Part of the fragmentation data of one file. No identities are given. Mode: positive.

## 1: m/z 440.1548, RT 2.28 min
<107.0491, 100>

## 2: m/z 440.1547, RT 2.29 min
<107.0491, 100>

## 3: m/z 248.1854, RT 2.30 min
<220.0358, 21>
<163.1943, 18>
<135.1171, 18>
<133.1009, 19>
<107.0858, 24>
<95.0862, 19>
<93.0699, 28>
<81.0699, 100>
<79.0544, 22>
<67.0543, 71>

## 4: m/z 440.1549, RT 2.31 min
<107.0491, 100>

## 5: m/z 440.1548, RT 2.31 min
<107.0491, 100>

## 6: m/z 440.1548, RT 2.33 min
<107.0491, 100>

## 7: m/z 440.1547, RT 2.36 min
<107.0491, 100>

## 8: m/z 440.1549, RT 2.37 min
<107.0491, 100>

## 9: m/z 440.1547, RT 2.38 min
<215.6599, 4>
<107.0491, 100>

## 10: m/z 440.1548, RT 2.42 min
<107.0491, 100>

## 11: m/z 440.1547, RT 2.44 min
<107.0491, 100>

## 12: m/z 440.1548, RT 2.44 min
<107.0491, 100>

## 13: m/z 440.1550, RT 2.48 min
<107.0491, 100>

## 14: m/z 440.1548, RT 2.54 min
<215.6577, 8>
<107.0491, 100>

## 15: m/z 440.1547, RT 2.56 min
<107.0490, 100>

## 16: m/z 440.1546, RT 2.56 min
<107.0490, 100>

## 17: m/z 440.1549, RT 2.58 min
<215.6642, 9>
<215.6393, 5>
<107.0491, 100>

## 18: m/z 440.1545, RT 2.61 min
<107.0491, 100>

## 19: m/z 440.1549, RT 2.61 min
<107.0491, 100>

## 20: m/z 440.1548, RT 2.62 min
<107.0492, 100>

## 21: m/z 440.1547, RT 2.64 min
<220.0415, 5>
<107.0491, 100>

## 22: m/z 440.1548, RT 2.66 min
<304.2592, 4>
<215.6539, 15>
<107.0491, 100>

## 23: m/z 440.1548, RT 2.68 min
<107.0491, 100>

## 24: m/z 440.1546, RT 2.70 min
<107.0491, 100>

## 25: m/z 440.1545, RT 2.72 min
<107.0491, 100>

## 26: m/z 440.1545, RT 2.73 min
<107.0492, 100>

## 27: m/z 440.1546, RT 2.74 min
<220.0434, 6>
<107.0491, 100>

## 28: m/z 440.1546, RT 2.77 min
<215.6487, 21>
<107.0492, 100>

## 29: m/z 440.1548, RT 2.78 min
<107.0491, 100>

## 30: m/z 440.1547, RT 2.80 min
<107.0491, 100>

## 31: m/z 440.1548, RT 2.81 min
<107.0490, 100>

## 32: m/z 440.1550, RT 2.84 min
<215.6675, 5>
<215.6437, 7>
<107.0491, 100>

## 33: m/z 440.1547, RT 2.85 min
<107.0490, 100>

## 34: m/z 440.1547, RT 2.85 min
<215.6496, 16>
<107.0490, 100>

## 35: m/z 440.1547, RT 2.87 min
<107.0491, 100>

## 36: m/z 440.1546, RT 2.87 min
<107.0490, 100>

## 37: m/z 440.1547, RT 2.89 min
<107.0491, 100>

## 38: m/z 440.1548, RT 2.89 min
<220.0426, 4>
<107.0490, 100>

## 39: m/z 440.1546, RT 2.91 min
<107.0491, 100>

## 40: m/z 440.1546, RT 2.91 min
<107.0490, 100>

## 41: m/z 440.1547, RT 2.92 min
<380.3618, 5>
<342.8069, 5>
<220.0362, 7>
<107.0491, 100>
<79.0542, 4>

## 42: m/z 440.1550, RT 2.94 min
<107.0491, 100>

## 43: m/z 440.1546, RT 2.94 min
<215.6457, 17>
<107.0491, 100>

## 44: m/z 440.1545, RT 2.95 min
<220.0395, 7>
<107.0491, 100>

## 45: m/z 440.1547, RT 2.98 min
<107.0491, 100>

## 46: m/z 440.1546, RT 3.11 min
<220.0414, 6>
<198.9750, 4>
<167.2137, 4>
<107.0491, 100>

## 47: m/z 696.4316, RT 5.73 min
<497.9946, 67>
<300.3403, 62>
<177.1268, 100>
<164.1495, 65>
<123.0805, 91>
<109.1018, 66>
<107.0858, 88>
<90.9718, 60>

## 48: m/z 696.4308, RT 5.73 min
<374.1051, 62>
<220.0402, 100>
<107.0856, 80>
<105.0697, 73>
<93.0701, 60>
<89.9069, 58>
<55.0546, 74>

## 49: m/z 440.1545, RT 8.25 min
<386.0097, 7>
<220.0296, 7>
<107.0493, 100>
<97.0978, 6>
<56.9885, 5>
